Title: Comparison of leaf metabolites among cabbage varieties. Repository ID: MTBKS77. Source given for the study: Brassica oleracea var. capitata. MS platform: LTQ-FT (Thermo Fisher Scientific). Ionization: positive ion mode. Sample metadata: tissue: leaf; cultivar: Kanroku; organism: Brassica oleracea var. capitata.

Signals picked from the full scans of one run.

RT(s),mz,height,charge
2217,518.324,1.0e5,-
2221,235.180,4.6e5,-
2226,378.035,5.7e5,-
2228,380.032,1.8e5,-
2230,377.041,1.1e5,-
2230,236.184,9.8e4,-
2241,236.184,9.1e4,-
2243,469.353,6.8e4,-
2249,266.232,5.0e4,-
2252,235.180,4.3e5,-
2252,518.324,1.2e5,1
2256,253.086,6.3e4,-
2256,376.043,5.0e4,1
2261,380.032,1.8e5,1
2263,235.180,4.8e5,1
2263,664.490,5.3e4,-
2265,378.039,5.4e4,-
2279,1118.722,2.1e5,-
2284,236.184,8.3e4,-
2290,235.180,4.6e5,-
2308,235.180,4.7e5,1
2308,376.042,5.5e4,1
2309,378.035,5.8e5,-
2309,380.032,1.8e5,-
2319,469.353,6.7e4,-
2323,380.032,1.7e5,1
2323,1120.729,5.8e4,-
2342,380.032,1.7e5,1
2344,378.035,6.0e5,-
2346,235.180,5.0e5,1
2351,469.353,6.3e4,-
2353,1119.726,1.4e5,-
2357,520.339,6.1e4,-
2361,236.184,1.0e5,-
2363,380.032,1.8e5,1
2367,235.180,4.8e5,-
2369,378.035,5.9e5,-
2369,380.032,1.8e5,1
2369,377.041,1.1e5,-
2374,1101.696,1.6e5,-
2378,378.035,5.9e5,1
2386,235.180,4.7e5,1
2386,380.032,1.8e5,1
2395,520.339,6.8e4,1
2403,235.180,5.1e5,1
2403,380.032,1.9e5,-
2408,377.041,1.2e5,-
2412,380.032,1.9e5,-
2414,235.180,5.0e5,1
2423,379.038,9.0e4,-
2428,415.211,4.4e5,1
2429,446.254,5.2e4,1
2431,432.238,6.5e5,1
2431,415.211,6.3e5,1
2431,846.443,2.3e5,1
2431,532.290,1.8e5,1
2431,1023.485,1.1e5,1
2431,649.385,7.8e4,1
2433,235.180,5.1e5,-
2433,790.242,1.8e5,1
2436,378.035,6.0e5,-
2436,540.946,9.7e4,-
2438,236.184,1.2e5,-
2440,380.032,1.7e5,-
2445,378.035,6.2e5,-
2445,377.041,1.2e5,-
2452,778.499,5.2e4,-
2454,778.539,2.8e5,1
2456,378.035,6.3e5,-
2456,235.180,5.1e5,-
2456,284.331,8.7e4,-
2463,235.180,4.9e5,-
2463,469.353,5.3e4,-
2465,338.341,5.1e4,1
2467,380.032,1.8e5,1
2468,235.180,5.1e5,1
2477,454.293,1.0e5,1
2479,707.464,1.1e5,-
2481,378.035,6.5e5,1
2481,338.341,5.2e4,-
2486,235.180,5.0e5,1
2492,236.184,1.0e5,-
2506,235.180,5.4e5,-
2506,380.032,2.0e5,1
2506,540.612,1.2e5,-
2509,378.035,6.6e5,-
2509,496.340,1.4e5,-
2509,338.341,5.2e4,-
2513,236.184,1.2e5,-
2524,380.032,2.0e5,1
2524,377.041,1.2e5,-
2529,235.180,5.2e5,-
2538,378.035,6.0e5,-
2546,380.032,1.9e5,-
2549,235.180,5.3e5,-
2558,235.180,5.2e5,-
2560,378.035,6.4e5,-
2560,833.518,6.9e4,-
2570,378.035,6.5e5,-
2570,380.032,1.9e5,1
2575,235.180,5.3e5,-
2577,379.038,9.8e4,-
2585,236.184,1.2e5,-
2590,378.035,6.4e5,-
2590,235.180,5.4e5,1
2590,380.032,1.9e5,-
2602,378.035,6.2e5,-
2611,236.184,1.1e5,-
2617,235.180,5.5e5,-
2619,378.035,6.6e5,1
2634,932.631,7.0e4,1
2651,377.041,1.2e5,-
2652,235.180,5.5e5,1
2652,709.480,5.5e4,-
2656,378.035,6.9e5,-
2656,380.032,2.0e5,-
2668,379.038,9.5e4,1
2672,613.483,2.4e5,-
2677,954.616,2.6e5,1
2677,236.184,1.1e5,-
2677,937.589,5.2e4,-
2679,377.041,1.3e5,-
2679,379.038,9.2e4,-
2685,614.486,7.4e4,1
2685,775.536,7.2e4,-
2687,892.543,5.4e4,1
2708,378.035,7.0e5,-
2708,235.180,5.5e5,-
2714,235.180,5.5e5,1
2719,377.041,1.3e5,-
2723,380.032,2.1e5,1
2725,378.035,6.9e5,-
2729,716.567,1.2e5,-
2736,377.041,1.2e5,-
2738,378.035,6.7e5,-
2744,236.184,1.1e5,-
2753,235.180,5.7e5,-
2753,379.038,1.0e5,-
2762,236.184,1.2e5,-
2762,756.554,8.6e4,1
2766,378.035,6.8e5,-
2766,377.041,1.2e5,-
2780,378.035,7.0e5,1
2780,235.180,5.7e5,-
2794,378.035,6.9e5,-
2796,235.180,5.7e5,1
2796,377.041,1.3e5,1
2800,380.032,2.0e5,-
2807,380.032,2.0e5,1
2812,235.180,5.8e5,-
2816,235.176,8.5e4,-
2823,380.032,2.0e5,-
2825,378.035,6.8e5,-
2835,378.035,7.4e5,-
2846,235.180,6.1e5,-
2851,236.184,1.3e5,-
2852,378.035,7.3e5,1
2856,377.041,1.3e5,-
2871,378.035,7.0e5,-
2871,380.032,2.1e5,1
2880,554.176,5.7e4,-
2884,380.032,1.9e5,-
2890,377.041,1.4e5,-
2891,378.035,7.0e5,1
2895,235.180,5.9e5,1
2906,380.032,2.2e5,-
2910,716.567,3.7e5,1
2912,378.035,7.1e5,1
2912,377.041,1.4e5,-
2923,236.184,1.2e5,-
2935,378.035,7.3e5,1
2937,235.180,6.0e5,1
2937,236.184,1.4e5,-
2944,379.038,1.0e5,-
2951,379.038,1.1e5,-
2968,403.232,4.1e5,1
2968,425.214,9.3e4,1
2968,420.259,5.0e4,-
2972,235.180,6.2e5,-
2979,236.184,1.3e5,-
2982,378.044,8.4e4,-
2982,1123.717,5.3e4,-
2988,585.451,3.6e5,1
2988,380.032,2.4e5,-
2988,747.505,1.4e5,1
2992,764.492,5.4e4,1
2993,235.180,6.3e5,-
2993,764.531,3.9e5,1
2993,1355.780,5.8e4,1
2995,376.038,8.8e5,-
2995,378.035,8.0e5,1
2995,769.487,8.6e4,1
3010,378.035,7.9e5,-
3017,628.195,6.1e4,-
3026,732.580,7.1e4,-
3028,732.562,8.6e5,1
3028,378.035,8.1e5,1
3028,235.180,6.2e5,-
3028,377.041,1.5e5,-
3030,732.529,1.0e5,-
